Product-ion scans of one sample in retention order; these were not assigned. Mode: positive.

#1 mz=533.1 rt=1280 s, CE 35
```
285.1 [100]
286.2 [14]
```

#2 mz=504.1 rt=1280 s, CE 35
```
255.2 [100]
256.2 [15]
```

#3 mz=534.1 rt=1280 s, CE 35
```
285.1 [100]
286.2 [16]
287.2 [2]
```

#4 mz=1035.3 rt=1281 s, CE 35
```
533.1 [100]
503.1 [25]
956.2 [16]
866.3 [8]
825.1 [5]
549.0 [3]
609.3 [3]
979.5 [3]
```

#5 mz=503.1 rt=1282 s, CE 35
```
255.1 [100]
256.2 [12]
```

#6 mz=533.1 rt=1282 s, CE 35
```
285.1 [100]
286.1 [14]
```

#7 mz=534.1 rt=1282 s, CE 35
```
285.1 [100]
286.1 [15]
287.1 [2]
```

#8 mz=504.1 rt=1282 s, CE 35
```
255.1 [100]
256.1 [14]
```

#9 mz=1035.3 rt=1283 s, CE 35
```
533.3 [100]
820.5 [62]
839.4 [44]
532.6 [33]
997.1 [18]
690.5 [15]
704.7 [13]
755.4 [13]
503.0 [12]
815.8 [12]
722.0 [11]
745.3 [10]
571.5 [7]
385.3 [6]
```

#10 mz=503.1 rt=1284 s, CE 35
```
255.1 [100]
256.2 [13]
```

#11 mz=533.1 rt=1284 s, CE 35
```
285.1 [100]
286.1 [13]
387.2 [4]
353.3 [4]
```

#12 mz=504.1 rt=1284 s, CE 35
```
255.1 [100]
256.2 [15]
```

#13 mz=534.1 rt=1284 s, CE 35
```
285.1 [100]
286.2 [18]
387.3 [7]
353.3 [5]
355.2 [3]
287.2 [3]
```

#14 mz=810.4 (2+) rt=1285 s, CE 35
```
736.6 [100]
680.5 [38]
679.8 [29]
737.6 [19]
1164.6 [18]
722.6 [13]
666.6 [11]
665.9 [10]
1165.6 [10]
1221.7 [10]
788.5 [8]
1065.5 [7]
1222.7 [6]
727.7 [6]
787.9 [6]
793.0 [5]
1166.6 [5]
1066.6 [5]
994.4 [4]
793.9 [4]
723.5 [4]
789.1 [3]
```

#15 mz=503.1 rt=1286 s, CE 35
```
255.2 [100]
256.2 [14]
```

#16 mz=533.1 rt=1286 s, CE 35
```
285.1 [100]
387.2 [16]
286.1 [14]
353.2 [4]
355.3 [2]
```

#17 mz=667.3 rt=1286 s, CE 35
```
635.3 [100]
510.2 [71]
636.3 [28]
452.3 [23]
511.3 [17]
478.1 [17]
337.2 [10]
617.2 [9]
631.2 [7]
496.3 [7]
479.2 [4]
453.4 [4]
599.3 [4]
649.3 [4]
618.3 [3]
401.2 [3]
607.2 [3]
575.3 [3]
591.2 [3]
338.2 [3]
600.2 [2]
369.4 [2]
```

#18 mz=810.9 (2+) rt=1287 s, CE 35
```
736.3 [100]
737.1 [84]
680.5 [63]
679.8 [52]
666.1 [29]
1164.6 [29]
788.2 [26]
723.2 [21]
1165.6 [18]
1221.5 [14]
722.4 [14]
793.2 [14]
1066.6 [11]
1065.6 [10]
1222.6 [9]
727.8 [7]
994.5 [7]
1166.6 [6]
789.1 [6]
681.5 [6]
728.7 [5]
738.0 [5]
```

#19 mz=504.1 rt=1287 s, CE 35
```
255.1 [100]
256.1 [15]
323.2 [3]
```

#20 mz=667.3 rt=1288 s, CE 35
```
635.3 [100]
510.2 [80]
636.3 [32]
478.2 [22]
452.3 [18]
511.2 [16]
617.2 [12]
337.2 [10]
496.1 [8]
631.2 [7]
453.4 [6]
479.2 [5]
618.3 [5]
599.3 [5]
607.2 [4]
649.3 [3]
401.2 [3]
575.1 [3]
338.3 [3]
600.3 [3]
591.4 [3]
497.1 [2]
```

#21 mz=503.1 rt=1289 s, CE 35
```
255.1 [100]
256.1 [13]
323.2 [8]
325.2 [4]
311.2 [2]
```

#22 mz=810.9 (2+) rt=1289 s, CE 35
```
736.7 [100]
680.6 [47]
679.8 [37]
737.6 [25]
788.2 [18]
1164.6 [17]
722.6 [16]
666.1 [13]
1165.6 [11]
793.2 [10]
727.9 [7]
1221.6 [7]
789.1 [7]
681.6 [6]
1065.6 [6]
1222.6 [6]
667.0 [5]
994.5 [5]
735.8 [5]
1166.5 [4]
728.8 [3]
1066.6 [3]
```

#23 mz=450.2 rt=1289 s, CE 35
```
321.2 [100]
304.2 [16]
322.3 [10]
303.4 [4]
361.2 [4]
432.3 [3]
305.2 [3]
```

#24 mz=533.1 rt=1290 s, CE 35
```
285.1 [100]
387.2 [59]
286.2 [14]
514.8 [4]
405.2 [4]
516.1 [3]
353.4 [3]
```

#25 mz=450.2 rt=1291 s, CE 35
```
321.2 [100]
304.2 [18]
322.3 [11]
303.4 [4]
361.3 [4]
305.3 [3]
432.3 [2]
```

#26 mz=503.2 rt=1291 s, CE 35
```
255.1 [100]
323.2 [35]
325.2 [12]
256.2 [12]
311.2 [9]
175.2 [8]
341.1 [6]
291.2 [3]
163.1 [3]
161.1 [2]
```

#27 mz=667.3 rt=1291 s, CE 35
```
635.3 [100]
510.2 [75]
636.3 [31]
511.3 [22]
452.3 [22]
478.1 [22]
453.4 [10]
617.3 [9]
337.2 [9]
631.2 [8]
496.0 [7]
649.3 [6]
598.9 [5]
401.2 [5]
607.3 [4]
648.3 [4]
618.3 [3]
591.3 [3]
575.3 [3]
479.2 [3]
599.6 [3]
632.2 [2]
```

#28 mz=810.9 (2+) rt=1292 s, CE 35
```
736.6 [100]
680.1 [63]
1164.6 [20]
666.1 [19]
788.1 [18]
737.6 [17]
1165.6 [10]
722.4 [10]
723.1 [9]
1221.6 [9]
1222.6 [8]
681.1 [8]
793.4 [8]
1065.6 [8]
994.5 [6]
667.1 [5]
789.1 [5]
727.7 [4]
1066.6 [4]
308.2 [4]
1166.7 [3]
1223.6 [3]
```

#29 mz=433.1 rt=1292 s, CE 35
```
271.1 [100]
272.2 [13]
```

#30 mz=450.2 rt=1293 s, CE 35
```
321.2 [100]
304.2 [16]
322.2 [12]
303.3 [4]
305.3 [3]
432.2 [3]
361.2 [3]
```

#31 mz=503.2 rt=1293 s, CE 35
```
255.1 [100]
323.2 [86]
325.2 [36]
311.2 [26]
175.1 [22]
256.2 [18]
341.0 [17]
291.2 [9]
161.2 [7]
163.2 [7]
324.3 [5]
201.1 [3]
187.2 [2]
```

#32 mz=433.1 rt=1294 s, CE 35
```
271.2 [100]
272.1 [13]
```

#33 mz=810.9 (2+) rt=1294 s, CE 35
```
736.7 [100]
680.1 [54]
788.1 [18]
1164.6 [17]
666.1 [16]
722.6 [16]
737.5 [14]
681.0 [12]
1065.7 [10]
1165.6 [10]
793.3 [8]
1221.6 [8]
1222.6 [6]
738.2 [5]
667.2 [5]
994.5 [5]
727.7 [4]
1166.6 [4]
794.1 [4]
1223.7 [3]
657.6 [3]
1066.9 [2]
```

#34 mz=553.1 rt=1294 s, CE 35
```
367.1 [100]
535.1 [54]
324.2 [38]
385.1 [34]
495.1 [11]
325.3 [9]
438.7 [7]
227.2 [5]
210.1 [4]
211.4 [4]
475.2 [4]
516.3 [4]
454.1 [3]
536.2 [3]
373.2 [3]
422.2 [3]
503.1 [3]
423.9 [3]
412.4 [2]
517.2 [2]
258.8 [2]
```

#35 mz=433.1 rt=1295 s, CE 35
```
271.1 [100]
272.1 [14]
```

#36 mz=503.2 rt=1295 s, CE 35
```
323.2 [100]
255.1 [84]
325.3 [41]
311.2 [29]
175.1 [24]
341.1 [19]
256.2 [14]
163.2 [9]
291.2 [7]
161.2 [6]
324.4 [5]
199.2 [3]
201.3 [3]
279.2 [2]
```

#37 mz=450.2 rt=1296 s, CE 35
```
321.2 [100]
304.2 [15]
322.3 [12]
303.4 [4]
287.1 [4]
432.2 [3]
361.2 [2]
305.2 [2]
```

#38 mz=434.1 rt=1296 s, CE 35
```
271.1 [100]
272.1 [16]
```

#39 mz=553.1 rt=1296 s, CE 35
```
367.1 [100]
324.3 [57]
535.1 [38]
534.3 [14]
494.9 [11]
385.3 [10]
325.3 [10]
538.0 [8]
539.9 [8]
493.0 [6]
211.2 [6]
438.1 [6]
384.5 [5]
504.3 [5]
457.4 [5]
210.1 [4]
268.8 [4]
533.0 [3]
512.8 [3]
529.7 [3]
474.3 [3]
448.3 [3]
```

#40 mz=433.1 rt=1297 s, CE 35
```
271.1 [100]
272.2 [12]
```

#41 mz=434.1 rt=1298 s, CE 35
```
271.1 [100]
272.1 [15]
```

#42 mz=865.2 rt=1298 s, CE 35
```
433.0 [100]
271.2 [82]
```

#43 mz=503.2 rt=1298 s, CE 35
```
255.1 [100]
323.2 [84]
325.2 [36]
175.1 [25]
311.2 [22]
341.2 [16]
256.2 [12]
291.2 [9]
163.1 [8]
324.3 [6]
161.1 [5]
201.3 [3]
199.2 [3]
217.2 [2]
187.2 [2]
```

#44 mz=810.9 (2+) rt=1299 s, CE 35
```
736.4 [100]
737.0 [83]
680.5 [72]
679.8 [52]
1164.5 [36]
788.1 [27]
737.7 [27]
1165.6 [20]
665.8 [18]
723.0 [17]
666.6 [14]
1065.5 [13]
722.4 [12]
793.2 [12]
1221.6 [10]
794.3 [10]
1066.6 [10]
1222.6 [9]
681.5 [9]
994.5 [8]
727.6 [7]
788.9 [6]
```

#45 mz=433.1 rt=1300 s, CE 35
```
271.2 [100]
272.2 [13]
```

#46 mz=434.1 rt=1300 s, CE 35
```
271.1 [100]
272.1 [15]
```

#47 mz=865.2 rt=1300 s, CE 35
```
433.1 [100]
271.2 [91]
```

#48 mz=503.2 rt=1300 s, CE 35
```
255.1 [100]
323.2 [40]
256.1 [16]
325.3 [15]
311.2 [13]
175.1 [11]
341.1 [8]
324.2 [4]
291.1 [3]
161.2 [3]
163.2 [2]
```

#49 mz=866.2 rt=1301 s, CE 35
```
433.1 [100]
271.2 [77]
434.2 [16]
272.3 [9]
```

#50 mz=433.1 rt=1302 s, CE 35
```
271.1 [100]
272.2 [14]
```

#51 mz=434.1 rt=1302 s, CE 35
```
271.1 [100]
272.1 [15]
```

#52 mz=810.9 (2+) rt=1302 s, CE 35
```
737.1 [100]
680.1 [89]
736.4 [83]
666.1 [30]
1164.6 [26]
1165.6 [22]
788.0 [16]
722.5 [15]
723.1 [13]
793.3 [13]
1065.5 [13]
681.1 [11]
1221.5 [11]
1222.6 [10]
794.0 [10]
738.1 [9]
994.5 [7]
1066.5 [7]
789.1 [6]
1166.6 [6]
728.5 [6]
667.0 [5]
```

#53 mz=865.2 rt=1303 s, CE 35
```
271.3 [100]
433.1 [94]
719.5 [24]
765.7 [15]
559.8 [13]
478.3 [12]
656.7 [9]
743.3 [8]
717.3 [7]
503.3 [7]
843.6 [7]
769.4 [6]
661.9 [6]
845.7 [6]
509.0 [6]
783.9 [6]
269.1 [5]
701.6 [4]
401.4 [4]
620.1 [4]
566.1 [3]
514.1 [3]
```

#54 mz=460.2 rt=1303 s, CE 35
```
313.2 [100]
314.2 [13]
442.2 [5]
```

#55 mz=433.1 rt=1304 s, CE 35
```
271.1 [100]
272.2 [15]
```

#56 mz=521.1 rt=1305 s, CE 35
```
503.0 [100]
273.2 [49]
315.2 [35]
485.1 [34]
381.3 [24]
297.1 [17]
339.2 [14]
504.0 [11]
195.1 [9]
383.2 [9]
486.2 [5]
467.1 [3]
382.2 [2]
365.2 [2]
316.2 [2]
```

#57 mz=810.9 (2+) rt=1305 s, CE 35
```
736.4 [100]
737.1 [92]
680.1 [85]
1164.6 [31]
788.2 [26]
666.1 [26]
681.1 [20]
1165.5 [19]
723.1 [18]
722.3 [14]
1221.6 [13]
793.8 [12]
1065.5 [12]
727.8 [11]
738.1 [10]
1166.6 [9]
1222.6 [8]
1066.6 [8]
994.6 [6]
792.9 [6]
667.0 [6]
789.2 [6]
```

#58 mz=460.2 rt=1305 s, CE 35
```
313.2 [100]
314.2 [15]
442.2 [5]
```

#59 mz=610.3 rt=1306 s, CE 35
```
397.2 [100]
448.3 [95]
398.3 [27]
449.3 [25]
577.3 [23]
195.1 [14]
436.2 [12]
365.3 [11]
368.3 [10]
236.2 [9]
578.3 [9]
224.2 [4]
366.5 [4]
437.4 [3]
450.4 [3]
434.2 [3]
395.4 [3]
336.2 [3]
369.3 [3]
348.4 [2]
174.1 [2]
593.3 [2]
```

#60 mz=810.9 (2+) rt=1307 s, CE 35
```
737.1 [100]
736.4 [97]
679.9 [61]
680.5 [58]
1164.5 [31]
788.2 [30]
722.6 [26]
1165.5 [24]
665.9 [18]
666.6 [18]
1065.5 [16]
1221.5 [14]
1222.6 [14]
793.4 [11]
789.1 [9]
1066.6 [9]
1166.6 [9]
738.2 [8]
727.7 [8]
681.6 [8]
723.5 [7]
994.5 [7]
```

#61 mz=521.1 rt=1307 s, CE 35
```
503.1 [100]
273.1 [46]
485.0 [37]
315.2 [36]
381.1 [23]
297.2 [19]
504.1 [17]
339.2 [12]
383.2 [7]
195.1 [5]
486.2 [5]
467.2 [4]
316.2 [3]
441.0 [3]
365.0 [3]
382.2 [2]
298.3 [2]
274.0 [2]
```

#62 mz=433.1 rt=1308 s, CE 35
```
271.1 [100]
272.2 [12]
```

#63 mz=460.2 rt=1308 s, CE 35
```
313.2 [100]
314.2 [16]
442.2 [5]
```

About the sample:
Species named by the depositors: Glycine max
MS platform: LTQ-FT (Thermo Fisher Scientific)
Run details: tissue: green seed; cultivar: Kamogawashichiri; organism: Glycine max
Project: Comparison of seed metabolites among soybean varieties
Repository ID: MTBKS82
